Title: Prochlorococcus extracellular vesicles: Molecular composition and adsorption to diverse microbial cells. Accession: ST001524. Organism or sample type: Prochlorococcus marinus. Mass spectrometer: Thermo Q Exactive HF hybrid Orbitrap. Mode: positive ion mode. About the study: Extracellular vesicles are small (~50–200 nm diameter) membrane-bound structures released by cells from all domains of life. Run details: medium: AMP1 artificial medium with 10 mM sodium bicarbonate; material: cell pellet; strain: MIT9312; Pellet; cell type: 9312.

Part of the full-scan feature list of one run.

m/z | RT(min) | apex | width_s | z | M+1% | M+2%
105.043 | 1.94 | 3.1e5 | 8 | - | - | -
338.342 | 1.94 | 2.3e5 | 148 | - | - | -
745.507 | 1.94 | 1.6e5 | 9 | - | - | -
508.545 | 1.94 | 1.5e5 | 9 | - | - | -
536.576 | 1.94 | 1.4e5 | 11 | 1 | 53 | -
293.191 | 1.94 | 1.0e5 | 6 | - | - | -
774.534 | 1.94 | 1.0e5 | 9 | - | - | -
539.448 | 1.94 | 9.5e4 | 6 | - | - | -
311.258 | 1.94 | 8.5e4 | 4 | - | - | -
759.523 | 1.94 | 8.1e4 | 11 | - | - | -
208.170 | 1.94 | 8.0e4 | 42 | - | - | -
352.321 | 1.94 | 7.0e4 | 11 | - | - | -
873.569 | 1.94 | 6.8e4 | 11 | - | - | -
199.119 | 1.94 | 6.2e4 | 30 | - | - | -
304.175 | 1.95 | 4.2e5 | 6 | - | - | -
393.286 | 1.95 | 3.8e5 | 6 | 1 | 27 | -
652.241 | 1.95 | 3.7e5 | 10 | 1 | 52 | 26
348.202 | 1.95 | 2.0e5 | 4 | - | - | -
376.259 | 1.95 | 2.0e5 | 5 | - | - | -
309.131 | 1.95 | 1.6e5 | 7 | - | - | -
344.207 | 1.95 | 1.3e5 | 5 | - | - | -
220.170 | 1.95 | 1.1e5 | 148 | - | - | -
432.238 | 1.95 | 1.0e5 | 22 | - | - | -
312.253 | 1.95 | 9.9e4 | 20 | - | - | -
492.324 | 1.95 | 7.6e4 | 16 | - | - | -
178.098 | 1.95 | 6.6e4 | 39 | - | - | -
80.948 | 1.95 | 6.4e4 | 17 | - | - | -
611.214 | 1.95 | 6.2e4 | 8 | - | - | -
226.118 | 1.97 | 1.4e5 | 5 | - | - | -
415.211 | 1.97 | 1.1e5 | 29 | - | - | -
170.056 | 1.97 | 1.0e5 | 5 | - | - | -
352.233 | 1.98 | 1.4e5 | 8 | - | - | -
555.318 | 1.98 | 8.2e4 | 19 | - | - | -
127.098 | 1.98 | 7.4e4 | 42 | - | - | -
139.075 | 1.98 | 7.1e4 | 39 | - | - | -
380.875 | 1.98 | 5.5e4 | 11 | - | - | -
317.324 | 2.00 | 6.8e4 | 9 | - | - | -
145.985 | 2.00 | 5.5e4 | 7 | - | - | -
308.207 | 2.02 | 5.4e5 | 6 | - | - | -
291.180 | 2.02 | 2.4e5 | 8 | - | - | -
173.082 | 2.02 | 1.0e5 | 7 | - | - | -
330.227 | 2.02 | 9.8e4 | 8 | - | - | -
255.159 | 2.02 | 7.3e4 | 8 | - | - | -
387.180 | 2.02 | 6.3e4 | 5 | - | - | -
268.219 | 2.02 | 6.0e4 | 6 | - | - | -
265.196 | 2.02 | 6.0e4 | 4 | - | - | -
275.091 | 2.02 | 5.7e4 | 15 | - | - | -
338.217 | 2.03 | 1.4e5 | 6 | - | - | -
180.138 | 2.03 | 9.3e4 | 49 | - | - | -
141.051 | 2.03 | 8.2e4 | 49 | - | - | -
300.181 | 2.03 | 8.2e4 | 20 | - | - | -
195.186 | 2.03 | 7.4e4 | 39 | - | - | -
404.207 | 2.03 | 6.7e4 | 4 | - | - | -
118.065 | 2.05 | 6.1e5 | 9 | - | - | -
215.093 | 2.05 | 1.6e5 | 9 | - | - | -
360.238 | 2.05 | 1.5e5 | 8 | - | - | -
485.359 | 2.05 | 1.5e5 | 7 | - | - | -
267.195 | 2.05 | 9.4e4 | 22 | - | - | -
231.117 | 2.05 | 9.2e4 | 9 | - | - | -
249.185 | 2.05 | 8.9e4 | 11 | - | - | -
307.188 | 2.05 | 8.8e4 | 27 | - | - | -
129.077 | 2.05 | 7.8e4 | 42 | - | - | -
184.108 | 2.05 | 7.4e4 | 35 | - | - | -
216.086 | 2.05 | 7.3e4 | 4 | - | - | -
194.104 | 2.05 | 6.5e4 | 31 | - | - | -
318.112 | 2.05 | 6.5e4 | 6 | - | - | -
364.197 | 2.05 | 5.9e4 | 4 | - | - | -
156.113 | 2.05 | 5.6e4 | 22 | - | - | -
279.080 | 2.05 | 5.5e4 | 4 | - | - | -
313.162 | 2.06 | 3.7e5 | 9 | - | - | -
261.110 | 2.06 | 1.7e5 | 7 | - | - | -
105.074 | 2.06 | 8.3e4 | 18 | - | - | -
163.075 | 2.06 | 7.5e4 | 15 | - | - | -
320.170 | 2.06 | 5.4e4 | 4 | - | - | -
81.070 | 2.08 | 2.6e5 | 6 | - | - | -
232.069 | 2.08 | 2.3e5 | 6 | - | - | -
130.025 | 2.08 | 2.0e5 | 5 | - | - | -
192.138 | 2.08 | 1.8e5 | 9 | - | - | -
168.040 | 2.08 | 1.4e5 | 6 | - | - | -
104.107 | 2.08 | 9.3e4 | 13 | - | - | -
260.186 | 2.08 | 9.1e4 | 5 | - | - | -
324.202 | 2.08 | 8.1e4 | 4 | - | - | -
395.364 | 2.08 | 6.6e4 | 13 | - | - | -
257.136 | 2.08 | 5.9e4 | 5 | - | - | -
111.075 | 2.08 | 5.8e4 | 15 | - | - | -
280.175 | 2.09 | 4.2e5 | 6 | - | - | -
285.131 | 2.09 | 3.2e5 | 6 | - | - | -
350.194 | 2.09 | 3.1e5 | 7 | - | - | -
263.149 | 2.09 | 3.0e5 | 5 | - | - | -
316.321 | 2.09 | 2.9e5 | 12 | - | - | -
268.212 | 2.09 | 1.5e5 | 6 | - | - | -
272.186 | 2.09 | 1.3e5 | 8 | - | - | -
228.196 | 2.09 | 1.2e5 | 64 | - | - | -
446.239 | 2.09 | 7.7e4 | 7 | - | - | -
216.124 | 2.09 | 6.8e4 | 19 | - | - | -
153.063 | 2.09 | 6.8e4 | 12 | - | - | -
303.200 | 2.09 | 5.6e4 | 11 | - | - | -
113.060 | 2.11 | 6.4e5 | 7 | - | - | -
236.149 | 2.11 | 1.8e5 | 6 | - | - | -
390.249 | 2.11 | 1.6e5 | 8 | - | - | -
587.453 | 2.11 | 1.1e5 | 50 | - | - | -
239.089 | 2.11 | 8.8e4 | 5 | - | - | -
309.227 | 2.11 | 7.5e4 | 4 | - | - | -
205.108 | 2.11 | 7.0e4 | 17 | - | - | -
263.085 | 2.11 | 6.2e4 | 4 | - | - | -
224.186 | 2.13 | 5.2e5 | 6 | - | - | -
241.105 | 2.13 | 2.3e5 | 7 | - | - | -
219.123 | 2.13 | 1.7e5 | 5 | - | - | -
199.181 | 2.13 | 1.4e5 | 10 | - | - | -
331.209 | 2.13 | 7.5e4 | 4 | - | - | -
242.175 | 2.13 | 6.5e4 | 9 | - | - | -
163.133 | 2.16 | 3.1e5 | 7 | - | - | -
243.084 | 2.16 | 1.8e5 | 6 | - | - | -
238.129 | 2.16 | 1.0e5 | 6 | - | - | -
221.102 | 2.16 | 9.1e4 | 4 | - | - | -
222.147 | 2.16 | 6.7e4 | 12 | - | - | -
159.065 | 2.16 | 6.5e4 | 4 | - | - | -
353.218 | 2.17 | 6.2e5 | 8 | 1 | 16 | -
251.185 | 2.17 | 4.9e5 | 9 | 1 | 12 | -
185.115 | 2.17 | 2.5e5 | 7 | - | - | -
299.121 | 2.17 | 1.6e5 | 8 | - | - | -
233.079 | 2.17 | 1.0e5 | 6 | - | - | -
253.105 | 2.17 | 7.2e4 | 4 | - | - | -
206.104 | 2.17 | 6.9e4 | 19 | - | - | -
273.167 | 2.19 | 4.9e5 | 9 | - | - | -
200.165 | 2.19 | 3.9e5 | 11 | 1 | 12 | -
260.222 | 2.19 | 2.7e5 | 8 | - | - | -
329.121 | 2.19 | 1.7e5 | 5 | - | - | -
324.166 | 2.19 | 1.1e5 | 6 | - | - | -
169.122 | 2.19 | 8.9e4 | 6 | - | - | -
155.093 | 2.19 | 8.8e4 | 43 | - | - | -
143.114 | 2.19 | 7.4e4 | 39 | - | - | -
219.095 | 2.19 | 6.9e4 | 4 | - | - | -
96.064 | 2.19 | 6.1e4 | 28 | - | - | -
536.308 | 2.19 | 5.9e4 | 5 | - | - | -
588.457 | 2.19 | 5.7e4 | 9 | - | - | -
335.158 | 2.19 | 5.4e4 | 11 | - | - | -
99.075 | 2.20 | 1.7e5 | 49 | - | - | -
267.157 | 2.20 | 5.5e4 | 8 | - | - | -
342.249 | 2.22 | 1.1e5 | 5 | - | - | -
220.133 | 2.22 | 7.3e4 | 6 | - | - | -
107.061 | 2.22 | 5.4e4 | 11 | - | - | -
308.028 | 2.24 | 2.7e5 | 8 | - | - | -
303.178 | 2.24 | 2.0e5 | 6 | - | - | -
281.196 | 2.24 | 1.7e5 | 6 | - | - | -
310.026 | 2.24 | 1.3e5 | 8 | - | - | -
204.059 | 2.24 | 1.3e5 | 7 | - | - | -
347.204 | 2.24 | 1.0e5 | 5 | - | - | -
298.222 | 2.24 | 9.8e4 | 4 | - | - | -
377.004 | 2.24 | 8.0e4 | 35 | - | - | -
182.190 | 2.24 | 7.3e4 | 25 | - | - | -
195.088 | 2.24 | 6.3e4 | 25 | - | - | -
150.091 | 2.24 | 5.9e4 | 16 | - | - | -
206.078 | 2.25 | 4.6e5 | 8 | - | - | -
282.137 | 2.25 | 4.5e5 | 5 | - | - | -
163.032 | 2.25 | 3.6e5 | 9 | - | - | -
348.210 | 2.25 | 3.3e5 | 8 | 1 | 27 | -
198.185 | 2.25 | 2.4e5 | 9 | - | - | -
237.170 | 2.25 | 2.0e5 | 6 | - | - | -
259.152 | 2.25 | 1.8e5 | 6 | - | - | -
180.102 | 2.25 | 1.5e5 | 9 | - | - | -
343.190 | 2.25 | 1.4e5 | 6 | - | - | -
319.895 | 2.25 | 9.7e4 | 26 | - | - | -
256.059 | 2.25 | 9.2e4 | 38 | - | - | -
372.259 | 2.25 | 9.0e4 | 5 | - | - | -
279.170 | 2.25 | 8.2e4 | 8 | - | - | -
385.342 | 2.25 | 7.8e4 | 8 | - | - | -
235.090 | 2.25 | 7.7e4 | 14 | - | - | -
304.119 | 2.25 | 6.9e4 | 4 | - | - | -
108.056 | 2.25 | 6.6e4 | 39 | - | - | -
298.186 | 2.25 | 6.3e4 | 5 | - | - | -
208.181 | 2.25 | 5.8e4 | 34 | - | - | -
196.145 | 2.25 | 5.4e4 | 22 | - | - | -
109.102 | 2.27 | 5.1e5 | 9 | 1 | 10 | -
99.092 | 2.27 | 4.9e5 | 8 | - | - | -
328.233 | 2.27 | 2.8e5 | 7 | - | - | -
155.107 | 2.27 | 1.9e5 | 8 | - | - | -
311.206 | 2.27 | 1.3e5 | 5 | - | - | -
304.285 | 2.27 | 1.3e5 | 8 | - | - | -
173.117 | 2.27 | 9.5e4 | 11 | - | - | -
214.180 | 2.27 | 7.9e4 | 32 | - | - | -
105.066 | 2.27 | 6.0e4 | 39 | - | - | -
226.937 | 2.27 | 5.9e4 | 23 | - | - | -
209.154 | 2.27 | 5.6e4 | 9 | - | - | -
333.188 | 2.28 | 1.9e5 | 7 | - | - | -
123.117 | 2.28 | 1.1e5 | 17 | - | - | -
86.097 | 2.28 | 5.5e4 | 11 | - | - | -
156.138 | 2.30 | 5.6e5 | 9 | - | - | -
350.196 | 2.30 | 1.3e5 | 8 | - | - | -
253.924 | 2.30 | 1.0e5 | 24 | - | - | -
564.359 | 2.30 | 9.9e4 | 6 | - | - | -
153.139 | 2.30 | 9.4e4 | 49 | - | - | -
84.081 | 2.30 | 8.6e4 | 13 | - | - | -
137.071 | 2.30 | 8.1e4 | 42 | - | - | -
147.959 | 2.30 | 7.3e4 | 32 | - | - | -
344.316 | 2.30 | 7.0e4 | 5 | - | - | -
160.133 | 2.30 | 6.4e4 | 38 | - | - | -
243.134 | 2.30 | 6.0e4 | 4 | - | - | -
267.180 | 2.31 | 5.9e5 | 7 | 1 | 16 | -
289.162 | 2.31 | 5.2e5 | 7 | - | - | -
